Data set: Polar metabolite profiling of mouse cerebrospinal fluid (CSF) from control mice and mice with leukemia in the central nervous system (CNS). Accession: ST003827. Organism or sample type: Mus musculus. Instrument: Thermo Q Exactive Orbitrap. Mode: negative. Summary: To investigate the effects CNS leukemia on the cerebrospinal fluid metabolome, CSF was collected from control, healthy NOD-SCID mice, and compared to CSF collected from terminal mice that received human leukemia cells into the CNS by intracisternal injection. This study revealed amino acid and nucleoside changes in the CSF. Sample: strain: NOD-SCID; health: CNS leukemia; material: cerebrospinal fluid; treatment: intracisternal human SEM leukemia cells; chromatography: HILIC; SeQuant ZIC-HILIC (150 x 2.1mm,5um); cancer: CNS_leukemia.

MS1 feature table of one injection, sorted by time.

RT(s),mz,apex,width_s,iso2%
668,279.036,8.7e5,14,-
668,306.083,6.5e5,5,-
668,427.031,4.8e5,8,-
668,423.261,4.5e5,8,-
668,118.023,4.4e5,21,-
668,91.700,4.0e5,14,-
668,312.094,3.9e5,8,-
670,171.030,1.8e6,25,-
670,135.049,8.1e5,13,-
670,142.051,5.0e5,13,-
672,104.035,2.9e6,14,-
672,164.057,2.1e6,16,-
672,266.052,4.1e5,11,-
673,135.071,2.1e6,19,-
673,255.015,9.9e5,15,-
673,422.056,8.6e5,12,-
673,337.048,7.5e5,4,-
673,208.047,6.0e5,6,-
673,278.057,5.5e5,14,-
673,253.036,5.3e5,11,-
673,401.037,5.0e5,10,-
673,394.044,5.0e5,5,-
674,422.985,8.2e5,30,-
675,176.020,3.0e6,13,-
675,315.036,1.2e6,12,-
675,325.021,6.9e5,11,-
675,132.030,6.2e5,8,-
675,265.057,5.9e5,13,-
675,74.025,5.7e5,49,-
675,423.256,5.7e5,26,-
675,192.052,4.2e5,6,-
676,99.009,4.3e6,156,-
676,310.989,7.9e5,7,-
676,392.028,4.6e5,10,-
676,177.031,4.3e5,16,-
678,350.074,6.7e5,8,-
678,332.063,6.6e5,21,-
678,88.040,6.3e5,135,-
678,271.046,4.9e5,14,-
678,333.047,4.9e5,21,-
679,135.025,3.8e6,5,-
679,309.047,3.7e6,16,4
679,261.949,1.6e6,16,-
679,464.037,4.7e5,12,-
679,363.058,3.9e5,16,-
681,335.073,4.7e6,13,4
681,135.036,4.2e6,18,-
681,249.025,3.5e6,12,-
681,543.095,8.0e5,12,-
681,291.084,7.9e5,15,-
681,422.057,6.7e5,6,-
681,86.025,6.1e5,13,-
681,207.026,6.0e5,6,-
681,156.030,5.5e5,14,-
681,483.043,5.3e5,15,-
681,237.125,5.1e5,4,-
681,246.043,4.4e5,8,-
683,118.999,2.9e6,6,-
683,135.038,1.8e6,18,-
683,197.977,7.6e5,10,-
683,303.084,5.1e5,9,-
684,257.982,5.0e6,3,22
684,228.997,5.0e6,4,-
684,135.025,4.3e6,11,-
684,378.037,3.7e6,32,-
684,157.012,2.9e6,10,-
684,321.027,2.8e6,5,-
684,135.026,2.7e6,8,-
684,364.991,2.6e6,4,-
684,602.988,2.3e6,4,-
684,362.993,2.2e6,3,-
684,381.049,2.1e6,3,-
684,182.010,1.9e6,24,-
684,317.015,1.9e6,13,-
684,267.036,1.8e6,13,-
684,350.042,1.6e6,24,-
684,221.030,1.5e6,15,-
684,465.034,1.5e6,12,-
684,275.013,1.4e6,5,-
684,349.023,1.3e6,3,-
684,459.001,1.1e6,6,-
684,320.031,8.3e5,4,-
684,426.937,7.7e5,4,-
684,154.995,7.0e5,6,-
684,337.048,6.7e5,15,-
684,193.036,6.6e5,13,-
684,338.967,6.4e5,10,-
684,276.988,6.0e5,5,-
684,295.885,5.8e5,10,-
684,408.031,5.3e5,10,-
684,182.046,5.3e5,18,-
684,407.008,4.9e5,3,-
684,416.946,4.9e5,4,-
684,467.047,4.9e5,9,-
684,125.036,4.2e5,34,-
684,329.052,4.2e5,8,-
684,365.035,4.1e5,7,-
684,422.794,4.0e5,22,-
686,375.058,9.4e5,16,-
686,259.023,8.1e5,11,-
686,201.052,6.3e5,10,-
686,227.021,5.0e5,10,-
686,177.041,4.3e5,22,-
686,255.233,4.3e5,8,-
687,245.031,9.3e5,14,-
687,184.986,6.3e5,8,-
687,205.036,5.5e5,8,-
689,341.073,3.5e6,12,5
689,100.040,4.2e6,75,-
689,127.004,3.4e6,6,-
689,423.078,9.8e5,22,-
689,197.996,8.9e5,10,-
689,360.058,7.2e5,13,-
689,100.986,6.1e5,11,-
689,239.004,6.0e5,24,-
689,154.996,6.0e5,8,-
689,261.966,5.6e5,15,-
689,357.047,5.3e5,16,-
689,135.986,4.3e5,32,-
689,291.053,4.2e5,14,-
689,297.883,3.9e5,5,-
689,115.040,3.9e5,10,-
691,422.039,2.5e6,16,-
691,204.052,1.9e6,18,-
691,201.004,1.5e6,18,-
691,292.068,1.0e6,31,-
691,86.025,5.4e5,37,-
691,201.041,5.2e5,11,-
691,365.073,5.2e5,13,-
691,219.032,4.8e5,16,-
691,299.041,3.9e5,21,-
692,134.046,1.5e6,16,-
692,118.994,8.6e5,6,-
692,197.977,7.9e5,8,-
692,142.051,5.1e5,132,-
692,219.176,5.0e5,13,-
692,119.002,4.9e5,11,-
693,262.025,8.2e5,14,-
693,316.012,5.2e5,12,-
694,245.994,4.4e6,8,-
694,135.025,2.2e6,11,-
694,206.031,2.1e6,14,-
694,72.993,2.0e6,16,-
694,368.977,1.7e6,12,-
694,120.067,4.0e5,21,-
695,124.040,2.0e6,298,-
695,280.961,1.3e6,7,-
695,277.001,1.1e6,6,-
695,366.068,9.7e5,18,-
695,161.026,8.2e5,45,-
695,358.939,5.9e5,6,-
695,203.001,5.6e5,11,-
695,290.021,5.4e5,12,-
695,134.988,5.2e5,11,-
695,153.990,5.2e5,13,-
695,364.021,4.6e5,13,-
695,96.977,4.4e5,37,-
695,220.083,4.2e5,19,-
697,392.017,3.9e6,3,-
697,263.022,3.3e6,12,-
697,304.996,2.9e6,14,-
697,257.982,2.4e6,3,-
697,291.017,1.8e6,13,-
697,365.017,1.6e6,13,-
697,602.988,1.5e6,5,-
697,364.992,1.0e6,5,-
697,304.000,8.9e5,14,-
697,421.043,8.5e5,19,-
697,438.983,8.3e5,3,-
697,403.033,7.2e5,16,-
697,350.976,5.5e5,3,-
697,426.938,5.4e5,4,-
697,319.012,5.3e5,12,-
697,423.000,4.9e5,6,-
697,234.062,5.0e6,11,-
697,149.009,4.3e6,13,-
697,127.004,3.8e6,11,-
697,404.029,2.5e6,19,-
697,334.022,1.0e6,12,-
697,119.003,9.1e5,13,-
697,233.011,9.0e5,5,-
697,336.077,5.5e5,12,-
697,264.073,5.3e5,16,-
697,293.032,4.2e5,5,-
697,199.025,4.0e5,10,-
698,359.074,4.2e5,6,-
699,219.015,2.8e6,13,-
699,262.057,5.3e5,18,-
699,460.901,5.2e5,26,-
699,214.017,4.1e5,22,-
700,127.999,1.6e6,71,-
700,265.057,7.1e5,12,-
700,339.058,6.7e5,22,-
700,323.062,4.3e5,32,-
700,110.991,4.2e5,30,-
700,112.040,4.0e5,38,-
702,395.028,2.2e6,14,-
702,273.025,2.0e6,11,-
702,305.052,1.8e6,36,-
702,458.903,9.4e5,30,-
702,394.032,5.7e5,11,-
702,300.037,5.6e5,13,-
702,306.047,5.3e5,18,-
702,235.046,5.2e5,16,-
702,154.996,5.0e5,14,-
702,114.020,4.1e5,103,-
703,336.026,1.6e6,8,-
703,343.031,9.2e5,13,-
703,440.999,6.0e5,11,-
703,277.057,5.9e5,16,-
703,304.040,4.9e5,11,-
703,439.035,3.9e5,11,-
705,303.036,4.5e6,11,-
705,313.004,4.0e6,11,-
705,381.049,2.8e6,10,-
705,267.036,2.4e6,11,-
705,409.044,1.6e6,7,-
705,417.053,1.5e6,8,-
705,179.020,1.5e6,16,-
705,165.047,1.1e6,10,-
705,312.008,1.1e6,8,-
705,143.035,1.1e6,38,-
705,165.033,1.0e6,6,-
705,380.053,1.0e6,8,-
705,197.996,7.7e5,21,-
705,209.040,7.1e5,6,-
705,130.999,6.8e5,22,-
705,297.026,6.4e5,13,-
705,144.997,6.0e5,113,-
705,237.025,5.6e5,8,-
705,396.048,5.6e5,7,-
705,453.089,5.5e5,18,-
705,140.981,5.0e5,6,-
705,165.031,4.8e5,11,-
705,157.014,4.8e5,11,-
705,154.996,4.4e5,13,-
705,329.052,4.2e5,5,-
705,367.052,4.1e5,13,-
705,495.044,3.9e5,12,-
706,406.044,1.9e6,10,28
706,362.085,1.6e6,14,-
706,441.051,1.2e6,10,-
706,485.059,5.4e5,7,-
706,367.033,5.3e5,8,-
707,187.025,4.0e6,14,-
707,100.988,3.3e6,10,-
707,336.058,2.5e6,24,-
707,397.044,2.3e6,6,-
707,263.041,1.7e6,16,-
707,424.055,1.7e6,12,-
707,337.041,1.4e6,10,-
707,403.053,1.1e6,14,-
707,188.020,1.0e6,30,-
707,379.089,9.9e5,19,-
707,135.026,8.5e5,6,-
707,383.065,8.0e5,7,-
707,481.065,5.9e5,9,-
707,405.048,5.8e5,9,-
707,179.046,4.0e5,8,-
707,192.023,4.0e5,10,-
708,497.060,1.3e6,7,-
708,443.014,1.2e6,10,-
708,165.034,1.0e6,13,-
708,353.054,9.2e5,8,-
708,377.016,6.9e5,11,-
708,349.078,5.6e5,19,-
708,173.026,4.3e5,13,-
709,364.992,1.0e6,3,-
709,257.982,9.1e5,5,-
710,165.048,8.4e5,10,-
711,418.960,2.3e6,11,-
711,245.011,2.2e6,14,-
711,340.982,1.7e6,14,-
711,235.027,1.5e6,14,-
711,262.025,1.2e6,13,-
711,361.023,9.4e5,10,-
711,410.991,9.2e5,8,-
711,166.975,7.6e5,14,-
711,144.946,5.0e5,14,-
711,233.030,4.5e5,18,-
711,215.056,4.4e5,14,-
711,365.055,4.3e5,10,-
711,320.994,4.1e5,5,-
713,322.972,4.9e6,12,-
713,290.948,4.1e6,9,12
713,90.992,2.9e6,16,-
713,200.953,1.8e6,11,-
713,88.985,1.3e6,10,-
713,88.966,9.8e5,6,-
713,158.010,6.7e5,14,-
713,114.984,6.2e5,11,-
713,88.993,5.6e5,11,-
713,276.073,4.4e5,13,-
714,306.987,5.0e6,3,10
714,510.957,1.0e6,3,-
714,259.985,6.8e5,3,-
715,263.022,4.4e6,16,-
715,204.980,4.1e6,11,-
715,132.995,4.0e6,11,-
715,299.917,3.8e6,10,-
715,221.939,3.5e6,14,-
715,304.000,3.1e6,16,-
715,128.968,2.9e6,13,16
715,300.914,2.7e6,11,-
715,257.982,2.2e6,3,-
715,277.001,1.7e6,17,-
715,364.053,1.6e6,16,-
715,149.955,1.2e6,13,-
715,203.984,1.2e6,11,-
715,205.036,1.1e6,13,-
715,269.015,8.3e5,21,-
715,321.009,7.8e5,8,108
715,416.945,7.1e5,17,-
715,89.010,7.0e5,16,-
715,244.015,7.0e5,8,-
715,122.991,5.3e5,19,-
715,260.010,5.2e5,4,-
715,301.057,5.2e5,21,-
715,154.003,4.1e5,8,-
716,335.063,2.5e6,18,-
716,88.985,2.2e6,10,-
716,278.016,2.1e6,16,-
716,226.932,2.0e6,8,-
716,88.991,1.9e6,13,-
716,131.999,1.2e6,13,-
716,154.947,1.1e6,13,-
716,296.026,9.7e5,16,-
716,305.063,6.3e5,10,-
716,178.984,5.5e5,14,-
716,166.965,5.1e5,10,-
716,163.052,4.3e5,46,-
717,300.922,8.1e5,12,-
718,110.970,2.3e6,13,-
718,261.006,1.4e6,16,-
718,232.015,1.4e6,11,-
718,376.895,1.2e6,13,-
718,200.965,1.2e6,13,-
718,242.031,1.1e6,16,-
718,286.002,8.5e5,14,-
718,202.942,8.3e5,14,-
719,395.969,4.3e6,5,-
719,138.971,4.7e6,5,-
719,88.992,7.0e5,11,-
719,203.001,5.6e5,14,-
719,308.956,3.9e5,4,-
721,338.967,1.3e6,16,-
721,617.155,6.1e5,11,-
721,88.991,1.5e6,13,-
721,304.012,1.2e6,14,-
721,210.973,1.1e6,16,-
721,289.001,9.3e5,19,-
721,246.062,7.0e5,10,-
721,231.051,4.5e5,19,-
721,288.950,4.4e5,10,-
721,433.044,4.0e5,13,-
723,204.999,1.7e6,18,-
723,197.978,8.0e5,45,-
723,285.026,7.7e5,14,-
723,152.035,6.5e5,217,-
723,185.009,6.4e5,19,-
723,237.014,6.1e5,11,-
723,182.046,4.8e5,84,-
723,403.033,4.8e5,16,-
723,183.030,4.4e5,34,-
723,184.025,4.3e5,26,-
723,155.035,4.0e5,13,-
723,425.094,4.0e5,14,-
724,306.998,6.5e5,13,-
726,423.023,2.0e6,24,-
726,259.985,1.9e6,5,-
726,152.989,1.6e6,93,-
726,534.943,1.5e6,3,-
726,364.992,1.4e6,6,-
726,276.988,1.2e6,5,-
726,219.015,1.2e6,13,-
726,393.013,7.3e5,6,-
726,203.020,7.2e5,27,-
726,260.993,5.6e5,6,-
726,236.938,4.3e5,8,-
727,170.010,1.0e6,50,-
727,118.942,7.6e5,14,-
727,153.991,6.9e5,10,-
729,350.976,7.9e5,6,-
729,426.937,4.9e5,6,-
729,304.983,2.9e6,13,-
729,98.956,1.7e6,13,-
729,196.924,1.4e6,10,-
729,216.910,1.2e6,13,-
729,233.050,9.6e5,14,-
729,135.025,5.9e5,16,-
729,110.991,5.7e5,55,-
729,408.032,4.0e5,12,-
729,278.052,3.9e5,13,-
730,314.865,4.1e5,8,-
731,409.044,2.2e6,12,-
731,391.033,1.8e6,8,-
731,98.967,1.8e6,48,-
731,254.982,1.7e6,14,-
731,288.987,1.2e6,8,-
731,142.015,1.1e6,23,-
